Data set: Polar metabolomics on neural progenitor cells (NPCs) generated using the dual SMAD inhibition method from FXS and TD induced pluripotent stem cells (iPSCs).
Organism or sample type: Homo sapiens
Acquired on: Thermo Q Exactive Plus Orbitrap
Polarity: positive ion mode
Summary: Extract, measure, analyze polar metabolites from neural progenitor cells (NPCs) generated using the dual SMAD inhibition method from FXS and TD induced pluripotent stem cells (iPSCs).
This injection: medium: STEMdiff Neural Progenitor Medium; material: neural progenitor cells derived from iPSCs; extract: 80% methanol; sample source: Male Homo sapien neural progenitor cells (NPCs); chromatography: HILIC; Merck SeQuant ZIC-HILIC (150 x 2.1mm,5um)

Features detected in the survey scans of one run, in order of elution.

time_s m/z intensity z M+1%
720 143.118 4.2e4 - -
720 285.200 4.1e4 - -
720 95.050 3.6e4 - -
722 220.925 2.2e5 - -
722 217.950 9.6e4 - -
722 379.916 3.6e4 - -
723 125.096 3.8e4 - -
723 142.026 3.5e4 - -
725 242.999 8.8e4 - -
725 303.921 7.6e4 - -
725 613.159 6.3e4 - -
725 152.057 4.8e4 - -
725 244.033 4.8e4 - -
725 199.108 4.7e4 - -
725 85.040 4.3e4 - -
725 142.052 4.0e4 - -
725 183.149 3.7e4 - -
726 744.770 9.3e4 - -
726 271.227 4.9e4 - -
726 273.189 4.7e4 - -
728 164.930 3.8e5 - -
728 175.119 3.1e5 - -
728 146.118 1.3e5 - -
728 186.912 1.0e5 - -
728 250.051 9.1e4 - -
728 242.907 8.6e4 - -
728 206.055 7.3e4 - -
728 158.922 5.3e4 - -
728 214.253 5.0e4 - -
728 284.961 4.8e4 - -
728 97.085 3.7e4 - -
728 246.170 3.5e4 - -
729 744.861 6.3e4 - -
729 744.678 6.1e4 - -
729 170.092 6.1e4 - -
729 120.089 4.8e4 - -
729 236.899 3.8e4 - -
730 157.170 1.3e5 - -
730 197.017 6.0e4 - -
730 124.112 5.8e4 - -
730 188.092 5.7e4 - -
730 150.066 5.3e4 - -
730 204.007 5.0e4 - -
730 126.128 4.7e4 - -
730 135.067 4.6e4 - -
732 122.007 1.7e5 - -
732 222.920 8.9e4 - -
732 365.105 7.1e4 - -
732 181.031 5.9e4 - -
732 120.102 5.7e4 - -
732 141.091 5.0e4 - -
732 190.126 4.7e4 - -
732 115.055 4.6e4 - -
732 123.092 4.5e4 - -
732 186.008 4.0e4 - -
733 167.082 1.7e5 - -
733 186.944 1.4e5 - -
733 143.049 5.6e4 - -
733 251.070 4.2e4 - -
735 195.138 7.0e4 - -
735 199.132 6.7e4 - -
735 107.071 6.7e4 - -
735 187.181 4.9e4 - -
735 182.093 4.5e4 - -
735 202.922 4.3e4 - -
735 193.095 4.0e4 - -
736 137.080 2.3e5 - -
736 223.955 1.6e5 - -
736 120.973 1.4e5 - -
736 183.975 7.0e4 - -
736 710.078 5.9e4 - -
736 168.102 5.8e4 - -
736 197.008 5.2e4 - -
736 200.165 5.2e4 - -
736 152.107 4.8e4 - -
736 101.035 4.8e4 - -
736 136.950 4.7e4 - -
736 286.958 3.8e4 - -
738 280.984 8.9e4 - -
738 180.904 7.9e4 - -
738 172.146 7.0e4 - -
738 97.065 6.1e4 - -
738 124.052 6.1e4 - -
738 135.081 5.9e4 - -
738 167.118 5.5e4 - -
738 340.884 5.3e4 - -
738 176.143 4.8e4 - -
738 165.071 4.5e4 - -
738 226.936 3.8e4 - -
739 150.091 6.8e4 - -
739 271.227 5.3e4 - -
739 133.086 5.3e4 - -
739 202.144 5.2e4 - -
739 153.066 4.9e4 - -
739 164.107 4.9e4 - -
739 225.148 4.3e4 - -
740 137.064 3.8e5 - -
740 347.142 3.5e5 1 14
740 201.973 2.1e5 - -
740 136.293 1.2e5 - -
740 137.855 1.2e5 - -
740 369.150 8.8e4 - -
740 281.939 7.1e4 - -
740 96.958 6.1e4 - -
740 188.129 5.3e4 - -
740 175.131 4.8e4 - -
742 94.066 4.6e5 - -
742 93.057 1.3e5 - -
742 487.213 8.9e4 - -
742 255.097 7.5e4 - -
742 133.076 6.6e4 - -
742 223.173 6.4e4 - -
743 146.165 2.6e5 - -
743 203.223 8.3e4 - -
743 201.123 7.3e4 - -
743 207.138 6.0e4 - -
743 154.123 5.8e4 - -
743 269.247 5.4e4 - -
743 284.295 5.2e4 - -
743 184.133 4.3e4 - -
743 111.094 4.2e4 - -
745 128.954 4.8e5 - -
745 144.927 1.5e5 - -
745 241.216 5.5e4 - -
745 122.097 5.3e4 - -
745 150.065 5.0e4 - -
745 302.196 4.8e4 - -
746 137.062 2.4e5 - -
746 137.082 2.2e5 - -
746 137.060 1.9e5 - -
746 121.076 7.2e4 - -
746 129.139 7.0e4 - -
746 166.123 6.7e4 - -
746 300.217 6.4e4 - -
746 168.138 5.3e4 - -
748 137.854 1.4e5 - -
748 136.295 1.3e5 - -
748 233.149 1.3e5 - -
748 286.237 8.2e4 - -
748 234.134 6.7e4 - -
748 238.180 5.9e4 - -
748 222.148 4.6e4 - -
749 137.020 1.4e5 - -
749 91.030 7.5e4 - -
749 174.112 5.6e4 - -
749 92.050 5.4e4 - -
749 119.061 5.0e4 - -
750 133.080 3.2e5 - -
750 464.018 1.2e5 - -
750 111.044 7.0e4 - -
750 124.053 5.4e4 - -
750 267.159 5.2e4 - -
750 139.098 4.9e4 - -
750 109.065 4.1e4 - -
752 407.054 2.0e5 - -
752 97.065 6.6e4 - -
752 200.201 6.1e4 - -
752 187.108 5.5e4 - -
752 211.169 5.5e4 - -
752 186.008 5.1e4 - -
753 703.080 1.1e5 - -
753 166.050 1.1e5 - -
753 377.229 8.2e4 - -
753 127.050 7.0e4 - -
753 225.196 6.6e4 - -
753 190.050 6.2e4 - -
753 213.094 4.9e4 - -
753 516.426 4.3e4 - -
753 119.040 4.2e4 - -
755 687.111 5.5e5 1 23
755 212.055 5.4e5 - -
755 240.050 2.4e5 - -
755 425.140 2.3e5 - -
755 409.145 1.1e5 - -
755 147.106 9.6e4 - -
755 222.040 9.5e4 - -
755 410.176 8.0e4 - -
755 214.099 7.4e4 - -
755 165.091 6.1e4 - -
755 218.138 5.9e4 - -
755 199.185 5.9e4 - -
755 135.067 5.8e4 - -
755 106.087 5.6e4 - -
755 199.176 5.4e4 - -
755 213.148 5.4e4 - -
755 168.077 5.1e4 - -
755 174.131 4.3e4 - -
756 258.061 6.0e5 1 11
756 194.045 5.6e5 - -
756 247.184 4.7e5 - -
756 385.072 4.1e5 1 26
756 681.099 1.8e5 - -
756 660.173 1.4e5 - -
756 492.182 1.3e5 - -
756 422.036 1.1e5 - -
756 400.054 1.0e5 - -
756 176.034 9.9e4 - -
756 490.152 9.3e4 - -
756 421.181 9.3e4 - -
756 353.119 8.7e4 - -
756 395.166 8.4e4 - -
756 80.519 7.5e4 - -
756 116.053 6.5e4 - -
756 339.103 5.6e4 - -
756 142.142 5.5e4 - -
756 216.123 5.3e4 - -
756 228.196 4.6e4 - -
756 236.164 4.3e4 - -
758 131.090 5.1e5 - -
758 442.023 1.3e5 - -
758 401.050 1.3e5 - -
758 147.108 9.2e4 - -
758 382.014 8.9e4 - -
758 138.018 7.3e4 - -
758 251.185 6.9e4 - -
758 130.123 5.9e4 - -
758 315.272 5.7e4 - -
758 197.154 5.3e4 - -
758 417.377 4.9e4 - -
758 236.149 4.7e4 - -
759 191.103 4.9e5 1 10
759 555.147 1.6e5 - -
759 429.037 6.9e4 - -
760 129.102 4.9e5 - -
760 173.128 1.8e5 - -
760 257.153 7.1e4 - -
760 271.227 4.8e4 - -
760 153.066 4.3e4 - -
762 366.040 5.4e5 - -
762 388.022 1.3e5 - -
762 464.004 1.0e5 - -
762 82.066 5.8e4 - -
762 122.097 5.4e4 - -
762 267.159 4.3e4 - -
763 358.200 1.3e5 - -
763 194.154 4.9e4 - -
763 164.093 4.8e4 - -
763 508.003 4.5e4 - -
765 365.105 6.5e4 - -
765 130.081 5.8e4 - -
766 191.077 3.6e5 - -
766 169.095 3.3e5 - -
766 209.075 1.6e5 - -
766 210.109 1.1e5 - -
766 267.059 8.5e4 - -
766 289.041 7.9e4 - -
766 311.035 5.9e4 - -
766 238.180 5.3e4 - -
766 289.053 5.1e4 - -
766 160.181 4.1e4 - -
766 178.098 3.6e4 - -
768 251.135 8.3e4 - -
768 115.054 4.0e4 - -
770 231.069 7.2e4 - -
770 249.067 6.7e4 - -
770 300.892 4.7e4 - -
770 123.092 4.1e4 - -
770 341.003 3.7e4 - -
770 198.124 3.4e4 - -
772 132.077 1.8e5 - -
772 389.345 4.4e4 - -
773 97.085 5.0e4 - -
773 185.154 4.1e4 - -
773 278.211 3.8e4 - -
773 121.076 3.7e4 - -
775 262.907 8.7e4 - -
775 154.123 5.6e4 - -
775 197.008 5.0e4 - -
775 170.093 4.9e4 - -
775 197.117 4.8e4 - -
775 228.196 3.1e4 - -
776 200.165 5.6e4 - -
776 150.103 5.3e4 - -
776 204.007 5.1e4 - -
776 169.086 4.9e4 - -
776 186.008 4.2e4 - -
776 150.066 4.1e4 - -
778 190.126 5.7e4 - -
778 141.091 5.3e4 - -
778 167.118 4.9e4 - -
778 136.950 4.5e4 - -
779 202.922 4.9e4 - -
779 122.060 4.9e4 - -
779 163.033 3.9e4 - -
779 199.108 3.8e4 - -
780 96.056 5.2e4 - -
780 165.071 4.7e4 - -
780 302.966 4.3e4 - -
782 83.061 5.9e5 - -
782 70.066 1.1e5 - -
782 101.035 4.8e4 - -
782 181.097 4.4e4 - -
782 236.164 4.1e4 - -
783 175.141 1.5e5 - -
783 175.095 1.3e5 - -
783 714.641 9.6e4 - -
783 223.173 5.9e4 - -
783 131.129 5.2e4 - -
783 194.125 4.6e4 - -
783 362.211 4.1e4 - -
785 175.125 4.3e5 - -
785 175.193 8.4e4 - -
785 143.118 7.2e4 - -
785 273.189 5.1e4 - -
785 240.112 4.7e4 - -
785 271.226 4.7e4 - -
786 175.127 6.1e5 - -
786 219.083 4.2e5 - -
786 175.109 2.9e5 - -
786 175.131 1.8e5 - -
786 175.143 1.7e5 - -
786 175.090 1.1e5 - -
786 179.090 1.1e5 - -
786 295.078 1.1e5 - -
786 205.004 5.9e4 - -
786 159.096 5.9e4 - -
786 714.558 5.4e4 - -
786 171.157 5.3e4 - -
786 121.101 5.0e4 - -
786 91.095 4.2e4 - -
786 325.143 4.1e4 - -
788 238.115 2.9e5 - -
788 213.075 1.4e5 - -
788 317.047 9.4e4 - -
788 254.092 7.4e4 - -
788 188.092 4.7e4 - -
788 129.070 4.7e4 - -
788 164.070 3.7e4 - -
789 386.206 3.2e5 - -
789 349.230 1.5e5 - -
789 114.103 9.0e4 - -
789 173.997 8.6e4 - -
789 156.150 6.0e4 - -
789 107.071 5.9e4 - -
789 339.029 5.9e4 - -
789 277.073 5.8e4 - -
789 417.376 4.7e4 - -
789 436.342 4.6e4 - -
789 302.196 4.6e4 - -
789 75.064 4.0e4 - -
790 201.135 8.4e4 - -
790 253.096 8.0e4 - -
790 339.041 5.7e4 - -
790 275.175 4.7e4 - -
790 252.144 4.3e4 - -
790 133.076 4.0e4 - -
792 371.212 1.3e5 - -
792 70.066 8.4e4 - -
792 235.057 8.1e4 - -
792 373.055 4.7e4 - -
793 158.092 6.1e5 - -
793 130.098 5.8e5 1 6
793 237.081 1.6e5 - -
793 157.108 1.2e5 - -
793 175.194 8.6e4 - -
793 120.089 5.9e4 - -
793 215.223 4.7e4 - -
793 85.040 3.7e4 - -
795 175.112 5.3e5 - -
795 317.060 1.8e5 - -
795 295.065 6.3e4 - -
795 88.096 4.6e4 - -
795 186.222 4.0e4 - -
796 124.112 5.3e4 - -
796 232.169 4.9e4 - -
796 239.106 4.4e4 - -
796 232.118 4.1e4 - -
796 192.102 3.6e4 - -
796 246.170 3.6e4 - -
798 175.098 2.0e5 - -
798 175.144 1.8e5 - -
798 259.075 5.7e4 - -
798 126.128 5.1e4 - -
798 186.149 4.5e4 - -
798 93.070 3.6e4 - -
799 167.118 5.1e4 - -
799 187.097 4.4e4 - -
800 186.008 4.3e4 - -
802 203.007 3.3e5 - -
802 143.048 5.0e4 - -
802 185.154 4.8e4 - -
802 151.112 3.9e4 - -
803 242.999 6.9e4 - -
803 300.891 5.6e4 - -
803 227.164 4.7e4 - -
803 207.138 4.6e4 - -
803 83.050 3.9e4 - -
805 215.154 7.8e4 - -
805 258.170 4.9e4 - -
805 362.985 4.6e4 - -
805 204.123 4.5e4 - -
805 222.149 4.1e4 - -
805 238.180 3.7e4 - -
806 175.113 2.9e5 - -
806 201.973 1.7e5 - -
806 267.159 6.5e4 - -
806 179.092 5.4e4 - -
806 139.098 4.0e4 - -
808 175.141 9.7e4 - -
808 70.066 7.0e4 - -
